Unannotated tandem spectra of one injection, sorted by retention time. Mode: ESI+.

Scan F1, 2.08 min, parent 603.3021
<peaks>
> 505.244/2
> 504.237/5
> 408.193/4
> 407.188/11
> 380.141/2
> 360.187/10
> 326.172/2
> 289.243/2
> 261.117/8
> 246.137/2
> 245.129/21
> 244.129/100
> 233.131/5
> 227.099/10
> 215.129/2
> 198.123/3
> 197.127/16
> 169.133/8
> 147.073/17
> 136.072/5
> 130.052/4
> 70.066/5
</peaks>

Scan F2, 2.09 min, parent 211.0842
<peaks>
> 211.086/100
> 198.070/6
> 197.069/29
> 196.061/24
> 194.086/5
> 185.064/3
> 183.094/23
> 181.069/6
> 179.065/6
> 177.053/5
> 169.070/20
> 168.068/86
> 167.044/4
> 155.151/5
> 155.059/3
> 154.082/4
> 152.136/6
> 144.062/4
> 143.053/4
> 138.126/3
> 129.050/4
> 91.058/3
</peaks>

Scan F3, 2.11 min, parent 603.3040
<peaks>
> 603.310/9
> 504.238/4
> 457.234/3
> 407.189/8
> 360.192/5
> 261.118/4
> 245.129/9
> 244.129/100
> 233.124/10
> 227.100/8
> 198.120/2
> 197.126/22
> 169.132/12
> 147.073/14
> 136.074/7
> 70.064/2
</peaks>

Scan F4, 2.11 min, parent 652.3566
<peaks>
> 635.354/4
> 634.357/11
> 436.250/4
> 427.251/4
> 419.225/4
> 391.239/5
> 340.204/4
> 339.203/18
> 322.175/13
> 321.191/8
> 315.178/11
> 314.169/100
> 276.168/9
> 226.115/10
> 218.122/3
> 217.117/42
> 213.125/4
> 211.142/7
> 209.092/8
> 208.107/14
> 183.147/3
> 181.096/6
</peaks>

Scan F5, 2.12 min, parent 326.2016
<peaks>
> 322.171/16
> 321.189/12
> 276.168/16
> 229.154/47
> 215.136/20
> 213.121/60
> 211.139/9
> 209.089/18
> 208.104/47
> 207.101/17
> 184.151/32
> 183.147/100
> 181.103/12
> 180.110/11
> 172.076/9
> 165.099/12
> 135.086/10
> 116.069/40
> 102.045/9
> 86.094/25
> 83.060/13
> 70.063/56
</peaks>

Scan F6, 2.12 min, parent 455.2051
<peaks>
> 363.224/3
> 360.193/4
> 343.195/3
> 314.195/3
> 292.118/3
> 245.102/3
> 241.081/6
> 225.130/3
> 224.068/3
> 216.140/17
> 215.136/100
> 214.042/3
> 213.085/9
> 199.104/3
> 196.068/3
> 195.073/15
> 183.145/3
> 181.094/8
> 169.132/9
> 167.080/12
> 162.082/3
> 84.045/6
</peaks>

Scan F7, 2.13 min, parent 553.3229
<peaks>
> 440.247/6
> 355.947/4
> 327.160/5
> 299.055/4
> 292.185/6
> 246.130/5
> 245.129/7
> 244.129/100
> 230.108/7
> 229.148/5
> 227.096/16
> 226.129/4
> 217.113/5
> 215.141/12
> 212.102/8
> 211.144/26
> 197.129/8
> 185.038/5
> 183.145/17
> 178.115/5
> 147.074/23
> 70.062/7
</peaks>

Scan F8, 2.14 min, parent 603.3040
<peaks>
> 603.311/6
> 504.247/4
> 408.198/3
> 407.189/7
> 360.188/5
> 342.178/3
> 326.165/2
> 261.123/7
> 245.131/10
> 244.128/100
> 233.126/8
> 227.098/6
> 226.114/2
> 197.126/21
> 169.131/11
> 147.074/9
> 136.074/10
</peaks>

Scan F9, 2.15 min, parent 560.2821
<peaks>
> 330.202/3
> 245.111/3
> 232.101/3
> 231.096/36
> 218.118/11
> 217.118/100
> 204.103/3
> 203.101/28
> 199.105/2
> 185.089/2
> 168.065/2
> 86.095/2
</peaks>

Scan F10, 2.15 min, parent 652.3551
<peaks>
> 652.346/5
> 635.353/4
> 634.366/10
> 531.528/4
> 431.418/4
> 427.258/7
> 392.233/4
> 391.237/8
> 339.203/16
> 322.180/23
> 321.200/12
> 315.172/12
> 314.169/100
> 276.174/9
> 226.117/5
> 217.116/48
> 211.137/7
> 209.088/9
> 208.110/11
> 207.099/4
> 180.105/5
> 126.056/5
</peaks>

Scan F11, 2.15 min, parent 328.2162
<peaks>
> 276.171/20
> 251.137/8
> 230.158/19
> 229.155/100
> 228.093/9
> 227.093/10
> 215.137/40
> 214.119/9
> 213.119/36
> 211.140/12
> 208.106/22
> 207.103/12
> 183.143/32
> 169.128/11
> 163.082/8
> 132.095/10
> 120.053/8
> 116.067/23
> 101.069/15
> 86.097/14
> 83.049/8
> 70.062/28
</peaks>

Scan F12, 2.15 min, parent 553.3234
<peaks>
> 440.250/5
> 343.195/4
> 327.165/19
> 325.180/4
> 310.138/5
> 292.203/5
> 246.131/3
> 245.132/9
> 244.128/100
> 227.100/7
> 213.090/10
> 212.102/17
> 211.142/29
> 201.123/3
> 197.130/4
> 196.058/3
> 195.075/3
> 183.147/16
> 167.078/8
> 147.074/12
> 86.092/7
> 70.065/5
</peaks>

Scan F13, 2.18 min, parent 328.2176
<peaks>
> 321.205/5
> 277.069/5
> 230.159/15
> 229.153/100
> 215.139/46
> 213.124/21
> 207.062/5
> 197.124/9
> 195.117/5
> 188.094/5
> 187.151/5
> 185.164/8
> 183.150/11
> 172.046/6
> 169.133/18
> 165.050/5
> 163.017/5
> 131.013/5
> 116.069/11
> 86.090/9
> 84.039/6
> 70.061/22
</peaks>

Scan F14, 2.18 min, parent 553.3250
<peaks>
> 553.331/5
> 343.201/5
> 310.210/7
> 292.203/2
> 245.132/17
> 244.128/100
> 229.152/2
> 227.102/9
> 212.106/4
> 211.142/29
> 197.128/4
> 183.145/18
> 169.133/5
> 147.075/17
</peaks>

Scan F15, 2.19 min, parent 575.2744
<peaks>
> 530.284/18
> 430.214/14
> 429.204/13
> 428.216/72
> 348.189/11
> 346.183/13
> 332.171/11
> 331.160/50
> 323.182/11
> 314.134/11
> 286.043/10
> 246.126/16
> 245.122/34
> 244.128/19
> 234.104/23
> 226.118/32
> 223.150/12
> 217.128/100
> 216.095/30
> 198.117/19
> 120.079/43
> 110.069/10
</peaks>

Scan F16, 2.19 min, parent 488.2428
<peaks>
> 366.170/11
> 342.182/15
> 341.181/80
> 337.141/13
> 282.164/12
> 246.124/11
> 245.119/48
> 244.126/100
> 237.121/12
> 229.117/18
> 217.129/40
> 212.144/10
> 211.146/10
> 201.122/21
> 197.126/11
> 181.093/15
> 157.058/13
> 156.077/11
> 147.071/20
> 131.028/14
> 120.081/25
> 113.068/12
</peaks>

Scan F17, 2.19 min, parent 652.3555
<peaks>
> 634.362/11
> 436.250/12
> 427.252/13
> 340.203/6
> 339.201/39
> 322.186/10
> 321.195/14
> 315.169/20
> 314.171/100
> 294.176/8
> 276.169/7
> 244.122/7
> 226.112/13
> 218.119/8
> 217.117/33
> 213.122/16
> 208.108/23
> 199.106/6
> 198.124/8
> 195.111/7
> 181.092/11
> 167.115/7
</peaks>

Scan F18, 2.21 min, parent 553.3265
<peaks>
> 553.334/3
> 343.197/3
> 310.213/4
> 292.203/2
> 245.131/11
> 244.129/100
> 227.101/5
> 211.144/20
> 197.128/3
> 183.148/12
> 169.132/2
> 147.075/14
</peaks>

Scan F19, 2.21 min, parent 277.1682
<peaks>
> 264.208/10
> 244.128/14
> 227.100/23
> 212.145/9
> 211.145/46
> 198.130/8
> 197.125/12
> 184.149/10
> 183.148/100
> 170.132/9
> 169.131/54
> 167.154/14
> 165.134/13
> 147.078/23
> 131.050/7
> 130.050/18
> 126.049/7
> 115.090/8
> 98.059/17
> 86.094/23
> 84.043/10
> 70.064/63
</peaks>

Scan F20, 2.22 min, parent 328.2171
<peaks>
> 283.075/5
> 280.230/8
> 255.113/7
> 246.182/6
> 229.148/49
> 216.142/16
> 215.139/100
> 211.135/6
> 207.103/7
> 205.108/8
> 199.109/5
> 197.126/7
> 183.152/13
> 172.043/6
> 169.132/10
> 144.047/8
> 120.032/8
> 86.095/19
> 84.045/6
> 83.055/5
> 72.081/6
> 70.064/10
</peaks>

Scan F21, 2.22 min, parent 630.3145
<peaks>
> 630.323/10
> 484.256/4
> 456.264/3
> 415.240/2
> 391.194/10
> 387.200/6
> 370.198/3
> 369.190/6
> 359.198/3
> 337.181/3
> 309.189/4
> 303.120/3
> 246.136/3
> 245.128/16
> 244.129/100
> 240.131/9
> 229.152/3
> 228.107/3
> 227.103/8
> 147.076/20
> 129.101/7
> 70.064/3
</peaks>

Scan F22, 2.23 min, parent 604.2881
<peaks>
> 489.232/56
> 461.232/15
> 442.241/15
> 441.231/19
> 360.188/31
> 358.166/9
> 327.174/26
> 326.172/66
> 265.111/9
> 262.129/14
> 261.122/71
> 245.120/19
> 244.126/35
> 234.135/18
> 233.128/100
> 228.106/9
> 227.099/55
> 197.128/76
> 169.132/39
> 136.074/51
> 126.049/9
> 116.073/17
</peaks>

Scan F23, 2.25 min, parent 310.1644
<peaks>
> 301.174/4
> 300.168/31
> 245.159/13
> 244.165/100
> 227.145/6
> 226.151/19
> 218.135/14
> 217.132/46
> 209.123/8
> 199.151/5
> 163.095/4
> 153.101/4
> 149.078/5
> 148.112/5
> 147.112/47
> 131.086/8
> 130.085/19
> 129.099/13
> 120.079/32
> 104.049/9
> 84.078/22
> 70.064/23
</peaks>

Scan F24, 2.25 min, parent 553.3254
<peaks>
> 553.334/3
> 441.235/2
> 440.248/6
> 408.264/2
> 407.266/4
> 310.206/6
> 292.194/3
> 245.124/16
> 244.130/100
> 229.153/5
> 227.100/6
> 212.104/4
> 211.143/27
> 197.125/6
> 184.148/3
> 183.147/19
> 169.131/4
> 148.075/3
> 147.074/11
> 130.046/3
> 86.095/2
> 70.063/6
</peaks>

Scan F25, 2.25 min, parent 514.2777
<peaks>
> 416.231/20
> 415.216/100
> 401.203/12
> 397.203/21
> 383.186/28
> 318.170/16
> 302.141/11
> 284.124/92
> 261.140/15
> 256.127/29
> 254.152/12
> 248.960/10
> 243.132/36
> 229.151/25
> 197.126/32
> 187.073/16
> 178.064/11
> 169.135/30
> 159.081/10
> 155.153/10
> 155.081/48
> 127.081/13
</peaks>

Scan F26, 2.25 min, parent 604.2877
<peaks>
> 604.296/13
> 490.235/10
> 489.232/68
> 461.235/16
> 441.230/38
> 361.197/8
> 360.191/43
> 342.187/8
> 327.174/13
> 326.170/93
> 262.127/13
> 261.122/100
> 245.111/10
> 234.130/8
> 233.127/86
> 229.117/14
> 227.101/59
> 197.127/53
> 169.133/39
> 136.073/28
> 116.070/11
> 70.065/8
</peaks>

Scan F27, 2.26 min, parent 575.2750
<peaks>
> 429.216/15
> 428.216/97
> 332.162/14
> 331.162/58
> 314.136/10
> 305.163/11
> 246.128/14
> 245.129/43
> 244.125/9
> 234.110/11
> 227.110/11
> 226.118/63
> 223.161/9
> 218.133/18
> 217.132/100
> 216.096/27
> 213.118/11
> 211.140/10
> 201.120/10
> 198.128/11
> 120.079/22
> 115.084/8
</peaks>

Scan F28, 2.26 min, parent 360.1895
<peaks>
> 312.168/3
> 306.101/3
> 302.155/3
> 267.143/5
> 263.137/23
> 231.161/3
> 230.153/7
> 229.154/100
> 226.125/3
> 217.132/14
> 211.150/4
> 206.086/3
> 201.110/3
> 200.109/3
> 183.147/5
> 154.006/3
> 153.097/3
> 120.077/7
> 114.054/2
> 106.050/2
> 86.094/4
> 70.064/6
</peaks>

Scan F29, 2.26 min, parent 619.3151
<peaks>
> 619.321/15
> 488.278/23
> 391.230/18
> 379.202/7
> 377.172/9
> 376.168/36
> 358.161/11
> 296.156/8
> 245.139/12
> 244.165/100
> 230.106/7
> 229.107/11
> 226.152/19
> 217.124/8
> 201.105/27
> 195.077/7
> 181.097/11
> 147.112/16
> 129.098/6
> 120.079/14
> 104.054/8
> 70.063/7
</peaks>

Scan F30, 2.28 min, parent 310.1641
<peaks>
> 300.162/14
> 245.163/21
> 244.162/100
> 227.150/6
> 226.154/21
> 218.136/18
> 217.133/41
> 209.126/22
> 199.123/6
> 197.108/11
> 181.093/10
> 148.116/6
> 147.111/50
> 137.072/5
> 130.085/28
> 129.101/14
> 120.078/28
> 104.052/14
> 101.107/6
> 95.048/5
> 84.077/11
> 70.064/29
</peaks>

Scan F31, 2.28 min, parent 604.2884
<peaks>
> 490.237/16
> 489.229/58
> 461.238/25
> 441.232/26
> 360.191/38
> 342.181/11
> 327.173/15
> 326.170/98
> 293.115/8
> 262.124/14
> 261.122/100
> 245.112/18
> 233.125/56
> 229.124/13
> 228.101/9
> 227.100/89
> 201.122/9
> 198.129/11
> 197.127/52
> 170.133/11
> 169.130/75
> 136.074/46
</peaks>

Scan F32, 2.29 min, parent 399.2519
<peaks>
> 378.110/7
> 266.126/12
> 255.072/9
> 244.163/11
> 238.117/12
> 236.076/7
> 231.175/7
> 230.162/7
> 229.155/100
> 227.142/7
> 211.118/8
> 203.095/8
> 197.121/7
> 196.113/8
> 184.137/7
> 172.109/6
> 171.074/7
> 169.057/9
> 159.094/7
> 142.894/7
> 139.086/8
> 127.088/6
</peaks>

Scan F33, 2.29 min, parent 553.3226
<peaks>
> 440.257/9
> 343.202/7
> 325.188/12
> 311.129/7
> 245.119/47
> 244.128/100
> 230.116/9
> 229.150/19
> 227.101/15
> 213.120/8
> 212.103/9
> 211.142/28
> 198.122/8
> 197.128/9
> 184.149/6
> 183.146/15
> 167.079/7
> 148.052/8
> 147.074/20
> 136.073/10
> 86.095/6
> 70.063/6
</peaks>

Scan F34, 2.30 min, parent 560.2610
<peaks>
> 489.232/3
> 392.180/8
> 360.187/3
> 316.167/10
> 298.150/3
> 263.142/3
> 247.123/2
> 246.116/8
> 245.114/100
> 218.129/2
> 217.131/5
> 170.101/4
> 169.096/33
> 148.057/3
> 141.100/12
> 120.078/3
> 70.065/6
</peaks>

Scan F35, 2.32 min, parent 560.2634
<peaks>
> 393.181/2
> 392.183/8
> 360.188/2
> 316.162/5
> 298.152/7
> 263.138/3
> 246.114/12
> 245.113/100
> 227.107/3
> 217.131/5
> 169.095/30
> 141.101/14
> 120.078/3
> 70.063/2
</peaks>

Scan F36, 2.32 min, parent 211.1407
<peaks>
> 198.068/9
> 197.069/90
> 196.061/35
> 183.096/56
> 180.060/11
> 179.058/21
> 169.079/8
> 168.065/51
> 155.178/19
> 155.076/9
> 154.067/100
> 153.073/10
> 151.108/10
> 143.061/11
> 139.049/7
> 138.124/45
> 117.054/11
> 114.094/11
> 99.067/9
> 98.058/34
> 86.097/38
> 70.065/49
</peaks>

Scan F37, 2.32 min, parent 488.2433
<peaks>
> 431.258/4
> 343.182/12
> 342.184/13
> 341.182/64
> 303.119/3
> 279.122/3
> 263.135/9
> 261.124/6
> 245.124/47
> 244.128/100
> 233.127/14
> 227.097/6
> 218.135/8
> 217.133/63
> 211.142/4
> 183.146/6
> 167.112/3
> 148.072/4
> 147.075/21
> 130.046/5
> 120.078/27
> 70.066/10
</peaks>

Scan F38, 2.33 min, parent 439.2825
<peaks>
> 342.131/12
> 327.204/15
> 326.204/70
> 313.122/12
> 310.073/11
> 245.142/9
> 240.094/10
> 230.142/11
> 229.153/85
> 214.130/9
> 213.118/39
> 212.151/19
> 211.141/100
> 183.145/75
> 167.121/10
> 126.053/11
> 120.081/9
> 116.068/18
> 98.016/12
> 86.094/28
> 85.082/10
> 70.066/17
</peaks>

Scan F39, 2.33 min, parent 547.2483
<peaks>
> 482.189/3
> 408.147/2
> 377.179/3
> 376.185/14
> 360.177/3
> 281.143/4
> 280.133/2
> 279.134/15
> 274.148/2
> 268.163/8
> 262.127/5
> 261.123/34
> 256.121/2
> 234.130/16
> 233.126/100
> 228.130/4
> 211.138/2
> 197.126/4
> 171.113/8
> 143.114/14
> 136.074/7
> 116.068/3
</peaks>

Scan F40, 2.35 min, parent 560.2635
<peaks>
> 413.224/2
> 393.180/3
> 392.180/8
> 360.185/2
> 317.162/3
> 316.160/11
> 298.156/2
> 247.116/3
> 246.118/10
> 245.112/100
> 217.130/8
> 170.097/2
> 169.096/29
> 148.064/2
> 141.103/10
> 120.079/6
> 70.063/3
</peaks>

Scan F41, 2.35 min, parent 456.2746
<peaks>
> 456.270/8
> 358.210/11
> 357.210/100
> 340.183/29
> 325.191/10
> 307.169/8
> 263.141/8
> 260.157/21
> 245.126/10
> 244.133/17
> 243.137/43
> 242.146/53
> 227.120/10
> 226.118/83
> 225.118/10
> 211.140/13
> 198.121/37
> 197.126/49
> 169.132/31
> 132.103/13
> 115.085/14
> 70.064/11
</peaks>

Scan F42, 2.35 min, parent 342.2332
<peaks>
> 318.150/3
> 281.114/4
> 277.122/4
> 251.066/3
> 245.122/4
> 231.154/4
> 230.148/10
> 229.155/100
> 213.099/5
> 213.015/3
> 211.153/4
> 204.086/5
> 199.074/3
> 185.984/5
> 185.150/4
> 183.151/12
> 182.067/3
> 167.061/5
> 140.141/3
> 98.054/4
> 86.092/8
> 70.064/11
</peaks>

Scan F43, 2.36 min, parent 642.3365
<peaks>
> 497.261/5
> 473.249/19
> 472.237/85
> 455.216/15
> 375.190/12
> 358.160/5
> 357.176/18
> 355.159/35
> 339.161/6
> 338.143/5
> 312.155/7
> 310.138/5
> 243.143/4
> 241.083/6
> 240.096/5
> 230.110/6
> 227.120/12
> 226.116/100
> 217.121/7
> 198.124/14
> 143.113/5
> 115.083/18
</peaks>

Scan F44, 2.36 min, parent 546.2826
<peaks>
> 501.185/9
> 480.748/9
> 357.223/16
> 356.151/9
> 337.140/9
> 326.113/9
> 319.106/10
> 316.167/11
> 303.152/12
> 273.093/13
> 261.121/28
> 247.072/8
> 243.130/13
> 233.126/100
> 227.170/9
> 226.121/11
> 217.119/11
> 213.114/10
> 173.123/12
> 166.054/9
> 136.078/11
> 116.068/9
</peaks>

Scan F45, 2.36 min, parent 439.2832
<peaks>
> 395.149/10
> 327.219/25
> 326.206/74
> 309.198/8
> 303.130/13
> 273.104/10
> 259.098/9
> 253.131/8
> 241.077/8
> 229.156/100
> 217.126/11
> 215.129/14
> 213.118/44
> 212.141/13
> 211.144/87
> 183.148/67
> 170.133/8
> 141.101/8
> 103.085/8
> 98.060/14
> 84.039/12
> 70.066/12
</peaks>

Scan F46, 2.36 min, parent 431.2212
<peaks>
> 416.118/10
> 337.140/20
> 298.167/10
> 271.127/14
> 269.132/11
> 263.138/22
> 253.090/10
> 247.111/32
> 245.126/20
> 229.155/11
> 217.131/67
> 216.121/20
> 204.095/12
> 199.099/11
> 185.168/11
> 170.114/10
> 169.098/100
> 168.085/12
> 141.101/17
> 120.078/19
> 106.044/10
> 70.059/10
</peaks>

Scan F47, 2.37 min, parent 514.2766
<peaks>
> 512.216/6
> 397.137/11
> 376.710/6
> 349.173/8
> 341.167/7
> 316.186/9
> 284.116/8
> 267.132/7
> 257.105/6
> 240.079/7
> 234.238/9
> 231.149/6
> 230.159/15
> 229.152/100
> 211.142/6
> 187.070/12
> 183.146/15
> 160.076/8
> 159.073/15
> 116.070/7
> 87.052/6
> 70.063/7
</peaks>

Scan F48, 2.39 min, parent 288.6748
<peaks>
> 275.194/7
> 266.040/6
> 251.148/10
> 237.105/6
> 224.153/14
> 223.155/77
> 207.134/7
> 204.068/8
> 193.146/7
> 189.092/8
> 181.105/6
> 179.129/13
> 178.131/100
> 156.101/6
> 143.092/8
> 123.049/7
> 116.066/11
> 115.063/9
> 111.075/7
> 110.070/85
> 83.054/11
> 70.066/18
</peaks>

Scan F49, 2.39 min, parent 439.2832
<peaks>
> 327.208/14
> 326.209/41
> 307.128/6
> 302.143/7
> 230.146/11
> 229.154/100
> 224.116/6
> 213.125/7
> 212.151/10
> 211.141/70
> 205.053/6
> 204.096/6
> 199.100/9
> 185.064/7
> 184.156/9
> 183.147/52
> 169.046/8
> 159.086/6
> 126.050/7
> 116.064/16
> 112.987/6
> 70.066/9
</peaks>

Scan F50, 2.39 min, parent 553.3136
<peaks>
> 440.242/10
> 423.213/13
> 422.235/5
> 343.202/11
> 325.182/21
> 309.145/29
> 308.162/15
> 307.175/7
> 295.140/7
> 267.130/10
> 245.109/6
> 244.125/16
> 239.135/5
> 231.111/20
> 230.114/83
> 229.154/100
> 213.088/16
> 212.100/39
> 211.142/17
> 183.147/20
> 136.073/6
> 70.064/9
</peaks>

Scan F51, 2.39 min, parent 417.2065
<peaks>
> 339.075/8
> 302.149/14
> 301.125/8
> 284.138/9
> 274.148/8
> 263.137/24
> 253.770/10
> 250.118/9
> 245.133/9
> 233.088/11
> 217.127/14
> 213.136/8
> 211.145/23
> 202.106/13
> 200.108/10
> 155.080/100
> 149.047/9
> 128.089/14
> 127.086/64
> 120.082/14
> 116.068/12
> 70.064/35
</peaks>

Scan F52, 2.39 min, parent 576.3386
<peaks>
> 576.344/23
> 558.262/12
> 487.262/14
> 486.268/28
> 462.258/13
> 461.273/19
> 326.206/33
> 324.228/20
> 279.131/12
> 252.147/16
> 251.148/100
> 245.125/14
> 234.118/12
> 229.151/31
> 224.154/19
> 223.155/68
> 212.145/18
> 211.143/95
> 185.090/15
> 183.148/95
> 178.133/22
> 110.071/26
</peaks>

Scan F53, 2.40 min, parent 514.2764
<peaks>
> 328.219/3
> 284.126/2
> 258.144/2
> 230.155/8
> 229.154/100
> 215.132/3
> 187.067/10
> 183.145/4
> 159.075/11
</peaks>

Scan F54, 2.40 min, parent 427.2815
<peaks>
> 312.191/3
> 302.143/2
> 263.090/3
> 229.154/6
> 216.137/11
> 215.138/100
> 212.142/2
> 211.143/22
> 203.104/3
> 198.120/3
> 197.124/10
> 185.164/11
> 184.152/6
> 183.144/17
> 170.134/6
> 169.132/20
> 141.099/3
> 136.084/2
> 126.054/2
> 116.070/3
> 86.095/8
> 70.063/10
</peaks>

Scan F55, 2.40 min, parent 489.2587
<peaks>
> 376.186/25
> 374.202/12
> 357.175/10
> 341.176/16
> 280.134/14
> 279.134/69
> 263.140/25
> 262.125/10
> 261.121/86
> 244.133/10
> 241.127/10
> 234.120/10
> 233.125/54
> 217.136/20
> 211.143/100
> 183.146/63
> 139.049/11
> 136.140/14
> 136.075/54
> 129.099/10
> 120.081/15
> 116.071/22
</peaks>

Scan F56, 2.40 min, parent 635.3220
<peaks>
> 476.315/7
> 375.153/7
> 373.870/8
> 369.165/7
> 341.194/9
> 337.703/7
> 334.116/8
> 315.177/9
> 314.171/100
> 296.157/8
> 277.084/15
> 268.159/7
> 245.129/21
> 244.125/7
> 229.153/9
> 218.125/8
> 217.122/48
> 196.066/8
> 195.076/8
> 169.095/7
> 126.056/7
> 70.066/11
</peaks>

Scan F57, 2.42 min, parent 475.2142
<peaks>
> 230.160/8
> 229.153/100
> 220.077/2
> 219.077/18
> 183.148/4
> 171.076/24
> 153.063/2
> 70.063/5
</peaks>

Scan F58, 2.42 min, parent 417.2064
<peaks>
> 385.171/6
> 368.222/6
> 315.167/5
> 302.146/11
> 284.177/8
> 263.137/19
> 246.114/5
> 234.140/5
> 233.088/11
> 229.157/7
> 226.153/6
> 217.132/11
> 156.077/5
> 155.080/100
> 130.055/5
> 128.079/7
> 127.085/56
> 120.079/28
> 116.065/8
> 113.068/5
> 96.045/5
> 70.061/17
</peaks>

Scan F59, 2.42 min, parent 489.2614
<peaks>
> 377.199/5
> 376.183/15
> 374.207/14
> 280.140/8
> 279.135/42
> 263.140/21
> 262.114/9
> 261.124/81
> 234.132/10
> 233.128/100
> 214.093/4
> 212.144/8
> 211.143/69
> 201.118/6
> 184.157/5
> 183.147/53
> 166.088/5
> 136.075/27
> 116.071/24
> 98.061/4
> 86.094/4
> 70.064/16
</peaks>

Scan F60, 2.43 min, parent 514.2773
<peaks>
> 511.251/7
> 499.247/4
> 463.670/5
> 368.112/4
> 326.166/5
> 316.390/7
> 285.134/5
> 245.083/5
> 241.120/6
> 230.161/7
> 229.152/100
> 215.142/5
> 214.118/5
> 211.066/5
> 195.117/4
> 187.071/10
> 183.152/8
> 163.082/5
> 159.073/11
> 140.065/5
> 96.076/4
> 70.066/4
</peaks>

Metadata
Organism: Pseudomonas aeruginosa
Acquired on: microTOF LC
Extract: ethyl acetate/methanol
Genotype: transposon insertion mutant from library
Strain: PA14
Data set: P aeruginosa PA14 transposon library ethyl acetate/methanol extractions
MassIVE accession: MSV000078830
